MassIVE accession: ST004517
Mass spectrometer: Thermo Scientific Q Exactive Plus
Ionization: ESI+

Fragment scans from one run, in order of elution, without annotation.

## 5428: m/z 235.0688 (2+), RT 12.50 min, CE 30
Ion m/z  INTENSITY
57.0704  59
69.7386  63
91.0541  54
95.0854  50
107.0854  761
108.0884  46
119.0852  69
135.0803  1000
136.0840  87
144.9585  139
162.9688  89
179.1058  147
207.0102  161
209.0251  80
217.1951  53
225.0209  209
249.0205  94
267.0304  40

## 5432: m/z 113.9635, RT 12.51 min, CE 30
Ion m/z  INTENSITY
52.8783  963
57.3107  1000
60.5331  903
79.0885  877
86.2070  877

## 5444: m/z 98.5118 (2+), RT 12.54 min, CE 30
Ion m/z  INTENSITY
55.9349  78
56.9428  435
57.9354  712
63.7960  66
68.7850  277
72.9376  1000
79.0543  88
81.0698  274
87.0039  184
90.9476  269
98.5118  86
113.9637  477
115.9635  100
116.9715  166
131.9741  280
154.9895  94
172.1571  82
189.7413  82

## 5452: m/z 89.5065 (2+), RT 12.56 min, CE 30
Ion m/z  INTENSITY
55.9349  50
72.9374  266
77.9989  30
87.0039  626
96.0091  124
98.5118  228
108.9581  95
110.0198  42
113.9634  1000
115.9638  46
131.9739  601
154.9899  207

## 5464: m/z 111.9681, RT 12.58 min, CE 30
Ion m/z  INTENSITY
50.8231  247
55.1931  237
68.6656  404
68.6697  1000
74.3872  280
84.2834  317
97.4235  836
104.3266  293

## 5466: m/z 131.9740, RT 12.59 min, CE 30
Ion m/z  INTENSITY
88.0042  592
97.0094  1000
111.0204  275
115.9640  261

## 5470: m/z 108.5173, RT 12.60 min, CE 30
Ion m/z  INTENSITY
50.3695  209
54.1460  249
56.3452  293
63.2237  253
68.6021  1000
77.3799  247
89.9699  250
97.4256  479

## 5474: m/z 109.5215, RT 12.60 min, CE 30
Ion m/z  INTENSITY
59.1036  979
70.5420  1000
82.4812  884
97.4242  965

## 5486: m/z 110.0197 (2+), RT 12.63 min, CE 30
Ion m/z  INTENSITY
52.1497  166
53.1430  153
68.5509  1000
76.9422  171
97.4255  518
119.3972  178
179.6701  192

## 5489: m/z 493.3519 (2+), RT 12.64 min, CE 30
Ion m/z  INTENSITY
68.3512  59
87.0442  130
89.0597  393
101.0595  71
110.0359  60
115.0755  88
117.0908  1000
133.0858  277
175.1328  328
177.1117  88
233.1743  94
371.2283  93
620.4241  101
678.4625  197
736.5033  207
737.5070  65
794.5473  157
795.5510  68

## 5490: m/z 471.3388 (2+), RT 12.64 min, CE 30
Ion m/z  INTENSITY
87.0440  146
89.0596  385
99.0805  81
101.0595  64
117.0908  1000
118.0940  77
133.0857  246
175.1325  365
177.1119  108
233.1741  106
286.2438  81
327.1996  88
385.2414  64
576.3931  75
634.4353  165
692.4778  229
693.4782  89
750.5215  134

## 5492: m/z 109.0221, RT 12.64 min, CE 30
Ion m/z  INTENSITY
56.6682  1000
58.9987  773
74.6793  885

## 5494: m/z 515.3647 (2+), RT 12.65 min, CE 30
Ion m/z  INTENSITY
87.0441  229
89.0596  627
101.0595  300
110.0360  79
115.0750  105
117.0908  1000
118.0942  84
133.0857  407
175.1327  305
177.1122  132
193.0494  69
233.1743  111
415.2538  79
515.3645  75
664.4454  115
722.4906  175
780.5282  204
838.5751  103

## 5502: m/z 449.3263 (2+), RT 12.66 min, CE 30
Ion m/z  INTENSITY
87.0441  123
89.0597  312
99.0803  65
101.0595  53
115.0752  93
117.0908  1000
133.0857  199
175.1328  292
177.1121  55
233.1739  118
283.1742  81
341.2164  50
590.4089  118
631.4250  57
648.4508  152
649.4534  48
706.4948  139
707.4918  49

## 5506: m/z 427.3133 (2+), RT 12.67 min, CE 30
Ion m/z  INTENSITY
62.0604  133
68.3030  97
68.3071  133
87.0441  158
89.0597  301
117.0908  1000
133.0857  208
175.1324  246
233.1741  160
239.1482  109
285.2414  89
286.2458  530
297.1912  87
356.2667  104
409.2519  135
546.3831  85
604.4251  179
662.4641  161

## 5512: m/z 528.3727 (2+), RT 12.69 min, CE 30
Ion m/z  INTENSITY
87.0440  618
89.0596  48
99.0802  43
101.0595  55
101.0961  32
115.0750  89
117.0908  1000
133.0856  32
175.1326  525
203.1274  53
233.1746  291
291.2163  116
483.3526  44
511.3469  333
512.3505  37
528.3734  463

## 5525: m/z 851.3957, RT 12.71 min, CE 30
Ion m/z  INTENSITY
437.1930  1000
438.1966  78

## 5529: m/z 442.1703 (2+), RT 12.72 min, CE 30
Ion m/z  INTENSITY
69.0339  92
107.0854  187
119.0854  1000
120.0887  75
135.0802  741
144.9581  59
200.9841  68
207.0104  76
225.0209  153
241.0612  441
241.5629  96
281.1382  93
308.0979  192
308.5994  57
335.0577  98
347.0425  69
353.0680  84
469.1301  103

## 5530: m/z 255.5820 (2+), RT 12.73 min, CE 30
Ion m/z  INTENSITY
91.0541  34
107.0854  567
108.0887  45
119.0854  62
133.0647  30
135.0802  1000
136.0836  85
144.9582  67
162.9685  37
200.9842  47
207.0103  127
209.0265  43
225.0208  182
248.0373  46
249.0204  119
267.0312  41

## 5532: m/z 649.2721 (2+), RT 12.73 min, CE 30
Ion m/z  INTENSITY
91.0541  50
101.0596  81
107.0854  86
119.0854  1000
120.0888  64
135.0803  315
207.0103  75
225.0209  111
241.0612  74
281.1378  49
308.0981  166
353.0680  52
375.1348  102
415.2114  97
469.1306  109
487.1414  72
883.3344  173
884.3380  68

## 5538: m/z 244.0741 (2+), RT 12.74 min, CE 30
Ion m/z  INTENSITY
59.8483  889
62.0606  849
70.9801  884
85.2409  907
104.9259  841
112.5555  830
159.7729  909
226.1808  959
229.9679  877
272.5601  912
367.4974  1000
467.2643  973

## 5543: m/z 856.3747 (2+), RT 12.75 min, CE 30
Ion m/z  INTENSITY
119.0854  1000
133.0858  510
135.0804  245
149.0232  643
177.1122  268
184.0441  191
193.0494  927
206.0578  387
237.0749  319
281.1017  185
302.0795  261
385.0916  299
398.1000  394
398.6007  223
415.2092  226
429.1176  124
883.3370  331
884.3334  147

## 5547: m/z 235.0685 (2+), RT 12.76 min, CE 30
Ion m/z  INTENSITY
90.9474  44
91.0540  62
105.0697  53
107.0854  890
108.0887  73
109.0647  43
119.0853  63
133.0646  54
135.0802  1000
136.0837  90
144.9581  109
162.9688  55
207.0103  167
209.0261  99
225.0208  263
248.0371  68
249.0202  120
267.0308  48

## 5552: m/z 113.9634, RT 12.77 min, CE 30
Ion m/z  INTENSITY
58.4183  882
70.7689  989
97.4241  1000

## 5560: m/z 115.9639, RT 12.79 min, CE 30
Ion m/z  INTENSITY
69.0790  1000
71.2897  291
77.4898  311
97.4241  533
107.3964  282
107.7663  354
107.8578  318

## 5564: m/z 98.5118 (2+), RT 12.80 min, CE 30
Ion m/z  INTENSITY
55.9350  116
56.9426  433
57.9353  1000
68.9408  226
70.0657  81
72.9375  898
79.0543  105
81.0701  338
87.0041  293
90.9476  203
98.5118  134
113.9636  401
115.4722  77
115.9644  77
116.9715  143
120.0027  79
131.9739  175
154.0595  75

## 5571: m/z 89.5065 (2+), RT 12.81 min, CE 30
Ion m/z  INTENSITY
55.9349  50
72.9374  280
87.0039  601
96.0091  121
98.5118  222
108.9581  96
110.0198  35
113.9634  1000
115.9637  51
131.9739  591
154.9899  189

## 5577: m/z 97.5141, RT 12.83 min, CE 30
Ion m/z  INTENSITY
55.0547  49
55.9349  440
56.9426  312
57.9353  70
70.0655  46
71.9410  32
72.9374  1000
79.0546  36
87.0039  288
88.1074  39
90.9476  455
96.0090  70

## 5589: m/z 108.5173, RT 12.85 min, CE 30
Ion m/z  INTENSITY
58.7963  864
68.1072  1000
95.8004  977
99.5389  843

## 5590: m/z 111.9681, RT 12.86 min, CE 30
Ion m/z  INTENSITY
55.8577  187
58.0453  182
68.3863  1000
84.2023  191
85.9769  213
97.4229  621
102.7945  181
